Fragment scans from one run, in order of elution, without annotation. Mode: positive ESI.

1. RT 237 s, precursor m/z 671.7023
<mz>70.068 101.074 110.072 115.089 120.083 129.103 136.079 155.088 166.091 167.122 195.123 212.144 217.139 226.124 252.140 263.146 264.145 265.151 268.147 285.143 323.181 324.179 434.292 458.755 488.257 496.773 497.261 515.260 573.801 574.302 577.208 585.318 618.322 664.878 665.377 665.888</mz>
<int>12.42 6.40 15.89 13.53 9.73 5.05 22.62 10.80 6.35 6.99 5.33 15.99 5.61 7.14 8.01 100.00 21.92 5.98 5.84 5.88 14.92 5.65 5.14 4.96 5.70 8.58 8.20 5.51 19.14 13.76 11.26 6.81 4.96 17.88 20.72 11.49</int>

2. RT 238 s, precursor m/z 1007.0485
<mz>126.057 133.066 136.079 155.084 169.137 204.091 226.123 244.133 257.131 263.148 268.152 292.137 323.179 355.169 358.118 366.153 369.189 389.192 517.241 536.283 565.301 585.316 586.319 658.031 677.276 758.897 826.393 875.494 931.747 934.019 1004.178 1004.805 1004.992 1005.238 1005.501 1007.048</mz>
<int>2.49 3.50 5.77 2.52 2.34 2.97 6.37 2.09 3.02 6.20 3.23 4.36 4.39 4.46 2.32 2.52 2.02 4.94 2.62 2.17 3.00 11.39 4.08 2.04 2.17 3.45 2.17 2.95 2.27 3.38 2.77 3.02 6.12 12.49 16.55 100.00</int>

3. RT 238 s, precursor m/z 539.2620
<mz>70.067 84.048 110.075 120.084 136.079 166.091 186.095 204.106 231.117 249.129 250.133 263.145 264.149 265.150 277.123 410.222 433.225 532.334 537.299</mz>
<int>8.31 2.09 2.79 10.67 8.37 3.63 7.14 4.64 8.44 26.78 4.08 100.00 18.09 2.55 4.51 2.05 2.12 2.07 4.86</int>

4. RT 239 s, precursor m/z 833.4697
<mz>70.067 116.074 120.084 183.154 195.118 211.149 212.149 226.123 286.182 287.187 323.178 338.207 338.709 341.189 386.736 387.239 415.226 420.233 435.262 435.766 438.244 439.248 481.298 519.308 535.298 557.319 590.670 614.343 622.685 623.020 623.355 632.351 729.408 754.922 811.466 811.964</mz>
<int>10.57 22.36 16.93 28.64 13.29 24.37 7.37 22.19 100.00 16.43 13.82 16.91 8.03 13.56 27.20 14.22 8.58 14.09 18.80 7.23 26.95 7.42 8.33 9.64 15.26 7.42 7.59 16.88 11.01 12.41 9.28 10.50 11.58 6.95 10.38 12.18</int>

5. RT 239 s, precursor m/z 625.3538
<mz>70.067 116.074 120.084 126.058 155.086 167.122 195.118 226.124 233.137 282.166 289.681 323.178 324.210 330.194 338.209 338.710 341.191 368.211 372.738 386.737 387.243 393.981 420.237 435.264 438.244 439.245 455.998 465.268 476.004 477.998 535.296 540.018 557.319 558.030 622.041 623.046</mz>
<int>4.42 6.06 8.11 2.53 2.68 2.99 5.98 4.86 6.02 2.17 4.10 3.09 3.45 3.37 8.53 4.02 2.76 3.05 3.35 8.00 3.36 2.66 2.73 3.87 5.89 2.43 2.14 2.10 3.16 4.50 6.33 12.67 2.26 4.55 100.00 24.43</int>

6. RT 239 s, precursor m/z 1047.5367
<mz>70.067 130.053 136.078 147.080 169.138 226.124 227.109 233.135 244.135 245.138 261.130 278.157 354.185 355.170 372.198 374.216 389.190 390.195 486.247 503.272 565.310 599.330 614.304 615.301 632.318 633.321 680.343 728.374 729.384 778.403 778.909 857.434 914.471</mz>
<int>2.28 2.90 3.12 13.17 3.43 11.60 4.57 5.13 100.00 9.63 5.27 4.79 3.69 9.89 3.55 2.31 18.10 3.89 4.56 2.07 2.93 2.58 8.36 4.93 5.85 2.20 4.88 3.91 2.52 6.18 3.41 4.40 2.03</int>

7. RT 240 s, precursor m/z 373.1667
<mz>109.014 150.041 178.036 179.039 180.033 223.096 328.107 373.166</mz>
<int>2.18 19.95 100.00 10.85 3.90 2.02 2.27 2.22</int>

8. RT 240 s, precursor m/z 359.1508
<mz>109.014 110.074 150.041 178.036 179.040 180.033 209.078 234.118 284.080</mz>
<int>3.76 2.98 26.61 100.00 10.22 3.87 5.00 6.68 2.06</int>

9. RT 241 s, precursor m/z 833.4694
<mz>70.068 116.074 120.084 167.121 195.118 226.123 227.109 233.136 286.183 318.152 323.178 338.209 338.709 341.190 386.738 387.237 415.229 420.234 435.263 438.242 481.299 517.289 519.308 535.298 557.319 614.342 622.691 623.016 623.355 632.355 655.371 729.407 754.919 755.423 811.465 811.960</mz>
<int>28.47 66.70 50.20 24.98 33.81 62.26 22.53 25.27 40.55 26.44 71.19 62.55 25.63 46.73 80.76 36.06 30.37 50.98 44.17 100.00 35.18 31.86 48.07 52.05 24.04 43.29 31.86 41.28 23.73 27.69 24.11 36.06 26.34 37.77 35.82 37.33</int>

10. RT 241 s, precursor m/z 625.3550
<mz>70.067 116.073 120.083 126.058 195.118 226.124 233.137 323.182 331.964 338.204 338.710 386.736 387.237 393.979 413.984 415.983 420.232 438.246 455.999 476.006 478.000 535.301 540.019 558.032 622.043 623.045</mz>
<int>2.17 3.04 4.41 2.45 2.56 2.38 2.33 2.05 2.09 2.58 2.59 2.62 2.64 2.51 2.18 2.65 2.19 2.80 2.13 2.67 5.40 2.51 11.75 4.87 100.00 28.49</int>

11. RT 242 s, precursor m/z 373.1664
<mz>109.013 150.041 151.044 178.036 179.039 180.032 223.095</mz>
<int>2.22 23.01 2.06 100.00 11.54 3.90 2.17</int>

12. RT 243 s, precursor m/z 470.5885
<mz>70.067 86.099 110.074 120.084 127.088 132.106 133.090 133.107 136.079 138.071 152.086 155.085 166.064 167.098 179.097 195.090 197.108 207.130 208.075 225.104 226.103 235.123 249.103 249.132 273.141 277.126 323.168 354.167 372.174 396.175 398.196 410.711 424.716 425.217 442.181 459.253</mz>
<int>17.33 51.56 100.00 13.94 6.08 21.35 10.82 6.35 28.81 7.86 10.25 20.79 19.79 17.79 12.37 12.71 17.90 17.83 20.96 98.78 18.12 31.84 6.91 7.58 6.69 15.77 6.63 11.99 42.14 6.08 10.93 11.93 13.43 8.03 9.92 8.86</int>

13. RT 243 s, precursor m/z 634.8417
<mz>87.058 88.042 91.058 110.074 119.053 120.084 133.064 136.079 137.082 166.066 171.043 202.087 212.124 213.055 231.066 231.130 233.137 248.093 249.165 250.123 251.108 257.149 268.115 279.104 282.166 285.141 286.146 289.682 324.210 336.125 338.209 338.711 386.736 414.186 453.308 572.958</mz>
<int>3.97 3.06 5.57 9.00 6.20 5.30 12.22 100.00 8.80 4.08 3.27 4.38 3.31 3.42 4.16 3.81 6.33 3.31 5.98 2.55 5.35 5.44 5.08 4.59 3.40 14.27 2.73 4.25 3.55 3.78 4.63 2.52 3.66 4.56 2.68 3.24</int>

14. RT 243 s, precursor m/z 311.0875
<mz>92.052 108.047 109.049 127.053 141.057 154.064 155.072 156.015 156.080 157.083 173.063 218.028 230.086 245.109 311.087</mz>
<int>17.43 34.42 2.44 3.77 3.33 10.12 6.37 37.67 100.00 6.87 8.08 8.48 4.30 12.46 18.64</int>

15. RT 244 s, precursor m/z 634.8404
<mz>70.066 86.100 87.059 88.042 91.055 110.075 119.052 120.083 133.063 136.079 137.082 155.084 166.064 171.043 185.062 202.085 213.056 231.067 231.130 233.098 233.140 240.139 248.091 249.166 250.124 251.108 257.144 267.114 268.113 277.157 279.104 285.140 286.144 336.125 414.183 491.579</mz>
<int>2.52 4.18 3.00 2.57 5.57 7.34 7.84 4.78 8.84 100.00 10.10 2.39 5.38 2.92 2.39 6.37 2.31 5.30 6.10 2.81 3.08 2.81 5.29 3.82 3.45 2.60 4.98 2.79 6.23 2.82 4.17 17.79 2.32 2.52 6.05 2.35</int>

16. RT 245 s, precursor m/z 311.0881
<mz>92.052 108.047 110.071 127.053 141.056 154.065 155.073 156.015 156.080 157.083 173.063 218.029 230.086 245.108 311.088</mz>
<int>20.24 44.02 2.43 5.31 4.52 11.82 6.19 35.01 100.00 6.04 11.18 8.57 5.03 12.37 13.75</int>

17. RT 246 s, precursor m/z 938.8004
<mz>70.068 130.052 136.079 147.080 169.138 183.151 211.148 226.124 227.109 233.135 244.135 245.139 261.129 278.158 354.184 355.169 361.198 372.193 374.215 389.191 390.194 446.213 486.247 487.249 503.270 551.292 565.306 586.310 599.330 614.304 615.308 632.314 633.323 728.371 857.432 858.430</mz>
<int>2.91 2.57 7.85 16.49 3.46 2.99 4.19 14.21 9.70 8.20 100.00 12.51 5.60 4.96 3.56 18.36 3.02 3.50 4.80 27.37 6.44 3.24 4.43 3.05 4.65 2.52 3.13 3.63 3.15 8.39 4.50 7.23 3.43 3.70 10.21 5.09</int>

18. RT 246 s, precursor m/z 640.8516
<mz>70.067 86.097 110.074 120.084 129.103 136.079 137.080 145.066 166.090 181.102 200.115 212.145 223.153 226.124 233.132 252.140 259.159 261.131 263.145 264.149 277.181 323.180 365.224 434.283 436.264 458.248 462.285 463.291 486.247 505.331 533.274 533.323 585.316 586.317 597.349 625.351</mz>
<int>17.79 9.94 11.38 7.98 5.30 30.54 7.00 5.43 15.76 6.15 4.97 15.37 5.69 16.42 6.15 18.25 6.93 10.00 100.00 18.31 6.93 18.44 5.17 5.89 11.97 7.71 5.82 6.60 6.28 12.30 6.80 19.95 16.03 5.62 5.30 5.89</int>

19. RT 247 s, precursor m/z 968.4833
<mz>70.068 136.079 166.091 169.137 181.102 198.130 226.124 233.134 249.130 261.130 264.139 265.125 267.140 275.111 292.136 293.140 337.157 355.171 356.174 389.191 390.196 420.200 430.207 488.261 489.264 517.251 518.251 551.296 565.313 614.305 615.309 645.312 728.383 842.420 843.424 924.502</mz>
<int>10.85 100.00 24.02 12.90 29.59 13.93 70.17 13.84 12.21 11.59 14.07 19.93 70.12 17.09 94.97 22.24 11.21 49.73 13.01 87.89 15.87 15.93 14.55 34.99 11.41 21.90 11.00 14.59 18.07 42.70 16.56 20.84 20.61 30.49 18.07 14.17</int>

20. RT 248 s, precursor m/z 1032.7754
<mz>101.074 115.090 120.084 136.079 166.090 183.153 198.128 226.124 227.113 233.134 237.129 244.136 261.129 265.124 267.140 278.157 292.136 337.159 355.171 374.216 389.192 390.194 420.197 430.207 517.252 565.310 614.306 615.311 645.315 758.395 758.896 759.400 856.458 856.960 857.460 969.509</mz>
<int>22.89 19.04 16.35 93.31 29.66 26.05 18.90 100.00 18.63 21.79 20.95 16.08 17.19 23.08 77.34 16.52 24.67 14.97 61.57 17.24 85.11 21.61 17.32 18.64 25.07 18.03 48.80 18.12 25.00 37.84 30.42 21.18 68.41 64.31 41.55 15.82</int>

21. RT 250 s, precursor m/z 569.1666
<mz>128.989 129.991 130.985 167.090 296.079 297.082</mz>
<int>100.00 3.85 4.40 10.63 26.44 5.12</int>

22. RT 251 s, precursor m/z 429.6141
<mz>129.967 144.954 145.962 152.066 153.001 163.973 165.074 166.081 167.090 168.093 171.013 176.945 194.956 233.950 234.956 250.953 251.961 330.054</mz>
<int>2.21 2.01 6.67 10.75 5.77 4.31 12.47 4.42 100.00 17.36 4.49 10.20 3.85 11.06 2.08 5.35 6.89 4.06</int>

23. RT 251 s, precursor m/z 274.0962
<mz>152.066 153.070 165.074 166.081 167.090 168.093</mz>
<int>14.56 2.18 14.66 7.83 100.00 10.39</int>

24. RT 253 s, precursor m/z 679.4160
<mz>86.098 110.075 120.084 121.086 129.103 173.132 174.136 199.183 201.128 202.132 219.140 227.180 233.170 234.172 243.151 261.165 262.168 269.193 296.206 303.180 304.185 314.218 330.187 332.222 348.199 349.202 374.252 375.254 416.263 433.288 443.277 461.285 462.288 546.373 574.371 575.380</mz>
<int>13.87 4.36 59.47 9.56 2.63 39.72 2.89 9.86 73.54 7.79 7.01 4.44 15.73 4.12 2.99 19.75 4.00 5.62 3.88 16.99 3.43 5.38 2.97 3.29 100.00 20.29 5.58 3.27 3.01 11.60 5.76 42.60 10.10 3.87 9.48 3.77</int>

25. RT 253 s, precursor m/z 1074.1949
<mz>136.078 166.090 183.154 211.149 226.124 233.133 237.127 244.134 261.131 264.141 265.124 267.139 292.139 355.169 374.216 389.190 390.194 420.203 430.204 453.222 486.248 517.254 558.267 565.308 580.286 609.283 614.307 615.306 628.814 645.317 711.343 728.375 805.405 806.406 807.413 808.383</mz>
<int>100.00 29.08 22.55 26.03 70.85 22.03 22.22 14.97 16.61 14.07 30.66 83.25 22.90 45.26 21.94 98.44 18.16 13.39 25.63 13.89 14.54 22.86 19.38 18.59 13.21 34.11 51.27 16.83 14.65 28.32 15.61 27.56 81.01 38.23 16.48 15.33</int>

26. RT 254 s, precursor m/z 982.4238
<mz>86.099 133.065 136.079 137.080 217.141 230.082 231.066 245.133 248.093 249.132 249.163 250.126 251.107 277.124 277.164 279.104 374.176 376.197 392.193 393.153 394.138 408.202 411.158 412.161 473.249 524.244 525.249 570.309 571.304 580.256 596.824 597.327 667.358 668.357 861.465 862.460</mz>
<int>14.78 24.32 100.00 13.55 17.41 14.67 23.40 11.79 78.52 16.22 13.93 12.10 14.94 10.98 20.46 49.44 11.09 29.66 20.62 13.12 12.37 10.50 60.30 14.14 28.27 14.89 12.10 28.66 12.32 14.83 24.37 13.55 21.37 10.66 22.92 10.77</int>

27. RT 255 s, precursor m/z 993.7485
<mz>70.067 101.073 136.079 166.090 169.137 183.154 211.148 226.123 227.108 233.134 237.130 244.137 261.130 265.124 267.140 278.157 292.136 355.169 356.173 389.191 390.193 420.198 430.204 486.243 517.249 565.309 614.303 615.313 645.310 680.343 680.842 728.376 729.372 778.399 778.908 955.486</mz>
<int>20.28 23.28 95.21 35.11 21.52 16.89 21.85 100.00 25.17 40.70 20.21 18.30 30.88 21.20 98.78 24.52 28.81 92.19 18.90 97.75 20.86 23.69 16.56 17.42 33.74 18.79 41.60 20.68 26.78 29.79 21.30 28.59 18.40 23.62 20.65 20.53</int>

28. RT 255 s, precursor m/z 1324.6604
<mz>136.079 169.137 211.149 226.124 265.124 267.140 355.169 356.174 374.217 389.191 420.198 430.207 517.249 558.264 565.312 614.305 645.314 680.338 680.842 728.374 729.375 778.401 778.904 779.404 914.465 924.504 955.487 955.985 956.488 1060.553 1074.508 1075.511 1142.082 1142.591 1143.089 1143.587</mz>
<int>42.09 23.33 17.38 47.83 32.96 62.65 100.00 18.23 20.06 67.77 18.81 28.71 30.54 21.62 32.40 33.18 27.95 34.06 29.61 45.87 27.59 59.96 52.10 23.74 16.47 19.40 33.15 21.62 16.13 17.48 61.38 35.74 44.02 38.87 29.10 19.49</int>

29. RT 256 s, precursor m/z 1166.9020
<mz>136.079 166.090 183.153 211.150 226.124 233.136 237.129 265.124 267.140 278.120 292.133 355.169 356.170 374.215 389.189 420.198 430.207 517.256 558.267 565.311 614.302 615.307 645.314 686.324 728.376 729.381 767.367 777.374 868.379 886.394 887.388 953.491 1074.513 1075.514 1082.514 1083.519</mz>
<int>86.72 29.93 25.07 25.20 97.36 18.08 25.15 39.28 100.00 20.43 30.64 90.77 17.91 25.15 98.29 21.84 31.03 38.21 22.55 28.64 64.94 21.67 25.68 17.41 54.44 17.97 18.15 19.80 18.60 42.21 24.73 20.54 46.19 25.88 81.69 42.21</int>

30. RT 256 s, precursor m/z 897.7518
<mz>70.068 116.073 120.085 126.058 155.085 167.121 195.118 219.154 226.124 233.133 240.177 318.152 323.178 341.191 415.224 420.235 438.242 441.920 442.255 472.230 474.273 517.288 535.298 536.301 538.982 557.324 614.344 632.352 633.357 662.377 662.877 663.381 729.406 730.411 732.390 843.474</mz>
<int>24.89 54.93 38.70 46.31 38.06 38.84 61.91 29.32 50.05 30.20 30.10 61.82 40.84 41.19 33.86 52.88 80.81 53.12 25.05 36.72 38.60 27.25 91.60 37.08 24.01 44.21 60.84 64.40 36.25 94.19 54.83 30.37 100.00 40.06 33.03 33.96</int>

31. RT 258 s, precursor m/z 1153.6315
<mz>70.068 167.122 195.117 264.176 279.140 280.143 544.288 641.340 662.378 662.882 785.089 817.778 818.115 818.447 835.449 836.453 836.964 837.467 850.129 850.466 850.796 875.479 875.981 885.487 885.991 934.017 934.517 982.545 983.046 983.549 1079.595 1080.100 1080.599 1081.101</mz>
<int>5.12 4.24 5.33 3.77 100.00 14.59 8.48 6.66 7.57 3.96 3.38 3.24 5.08 3.96 11.43 6.40 3.21 3.79 3.28 5.33 3.33 4.35 5.03 4.40 5.74 5.27 6.29 7.62 7.54 3.92 8.95 12.28 10.23 3.44</int>

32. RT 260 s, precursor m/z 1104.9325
<mz>126.058 167.121 195.117 264.177 274.161 279.140 302.156 361.232 376.195 377.199 473.249 474.252 570.305 571.307 575.310 667.359 668.360 714.398 714.897 764.410 784.755 785.087 817.777 818.114 818.446 850.131 850.466 850.797 861.467 862.471 863.474 875.480 875.980 876.484 882.813 1104.932</mz>
<int>7.53 11.20 14.16 12.89 7.68 24.26 6.84 6.21 85.40 20.07 100.00 26.90 56.93 17.80 6.68 54.20 20.41 14.67 13.56 10.74 7.45 9.70 13.76 20.72 11.88 8.88 14.67 11.82 58.40 30.30 7.49 10.72 7.59 6.62 6.10 13.04</int>

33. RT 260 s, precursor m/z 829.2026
<mz>70.068 120.084 126.058 155.085 167.122 195.118 212.145 217.140 274.162 279.140 292.172 302.155 323.178 331.184 376.196 377.198 400.220 400.720 448.746 473.250 474.250 570.307 571.305 573.803 574.310 575.311 667.358 668.358 678.876 679.385 700.397 701.402 714.393 714.897 715.396 764.413</mz>
<int>25.02 22.05 14.51 30.64 15.75 29.47 13.02 16.94 20.78 55.18 15.75 29.03 32.91 21.26 100.00 28.91 21.08 13.07 14.67 76.12 32.10 57.81 20.63 26.15 12.55 18.76 66.41 25.66 12.77 14.01 21.66 12.16 64.70 56.98 26.59 17.69</int>

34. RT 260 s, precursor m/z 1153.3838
<mz>70.067 126.057 167.122 195.118 279.140 280.143 544.287 545.294 641.342 662.374 662.877 714.901 817.779 818.108 818.445 835.453 836.455 836.968 850.464 850.796 875.479 875.983 885.492 885.994 934.022 934.520 940.528 982.545 983.045 983.552 1079.601 1080.101 1080.604 1081.105</mz>
<int>5.85 3.79 4.74 4.57 100.00 14.27 5.89 3.80 4.67 5.41 5.17 3.49 3.84 3.98 5.68 10.74 4.66 3.31 5.83 3.87 4.77 4.41 4.17 5.59 5.45 4.50 3.39 5.87 6.31 4.40 9.81 11.15 8.20 3.71</int>

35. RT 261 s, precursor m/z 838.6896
<mz>70.067 120.084 126.058 141.106 183.153 195.116 212.144 252.139 268.148 279.142 302.159 309.671 323.180 376.196 434.239 448.240 450.212 473.250 496.766 573.809 574.305 618.322 664.876 665.382 678.878 679.380 700.394 700.896 714.397 714.897 715.395 800.890 825.777 826.110 834.699 838.689</mz>
<int>22.73 8.93 7.61 6.76 8.71 6.86 10.12 9.25 6.28 11.41 7.39 7.80 14.88 11.87 8.03 10.12 9.45 7.96 7.06 18.36 13.57 10.99 10.40 8.28 13.04 10.10 13.04 9.32 33.24 27.19 14.28 6.74 8.60 9.78 6.30 100.00</int>

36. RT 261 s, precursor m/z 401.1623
<mz>109.014 137.063 150.041 174.083 178.036 179.040 180.034 191.045 207.063 209.079 310.096 312.111</mz>
<int>2.48 4.06 19.60 2.07 100.00 11.71 4.44 2.39 8.04 3.43 9.94 2.12</int>

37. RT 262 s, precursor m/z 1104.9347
<mz>70.068 126.058 167.122 195.117 217.142 264.178 279.140 361.230 376.195 377.200 473.250 474.255 570.303 571.309 667.361 668.361 714.395 714.897 764.418 784.758 785.096 817.780 818.113 818.446 818.781 850.133 850.465 850.801 851.132 861.470 862.475 863.472 875.481 875.987 876.489 1104.935</mz>
<int>11.04 8.54 10.83 16.14 9.07 14.56 29.74 7.27 92.04 21.67 100.00 24.45 62.50 17.68 62.35 24.18 15.56 13.24 12.32 7.58 8.73 15.59 19.89 15.56 7.75 10.72 19.81 10.08 8.85 62.11 34.59 13.24 13.42 9.95 7.51 13.71</int>

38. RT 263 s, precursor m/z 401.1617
<mz>109.014 137.063 150.041 151.044 174.083 178.036 179.039 180.033 191.045 207.063 209.079 310.097</mz>
<int>2.80 3.52 24.35 2.02 2.22 100.00 11.53 4.30 2.56 7.94 3.19 8.53</int>

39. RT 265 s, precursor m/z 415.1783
<mz>109.014 137.063 150.041 178.036 179.040 180.033 191.045 310.097 415.177</mz>
<int>2.09 3.92 17.41 100.00 11.24 3.82 2.51 4.23 2.84</int>

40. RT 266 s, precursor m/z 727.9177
<mz>70.068 116.074 120.084 126.058 155.085 167.122 195.117 212.109 212.145 217.139 226.124 233.134 292.173 302.157 323.179 389.228 420.235 438.244 448.240 535.300 557.317 573.806 574.308 614.348 632.352 662.378 662.879 664.878 665.379 678.877 679.378 700.397 700.898 714.395 714.897 715.398</mz>
<int>53.71 33.62 67.82 44.31 48.66 28.47 60.01 29.13 29.08 21.25 45.19 24.11 23.18 24.67 57.37 24.49 24.43 48.68 21.58 36.65 21.20 88.48 55.08 23.75 23.17 35.06 29.17 34.23 27.69 39.23 30.00 39.89 34.33 100.00 79.49 36.96</int>

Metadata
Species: Homo sapiens
Acquired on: maXis
Preparation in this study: Saliva extracted with standard methanol extraction; C18 reversed-phase UHPLC, Bruker maXis Impact, positive mode LC-MS/MS, 12 min gradient.
This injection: time: time point 7; extract: methanol; material: saliva
Study: SEED - Saliva Metabolomics
Keywords: SEED, Saliva
MassIVE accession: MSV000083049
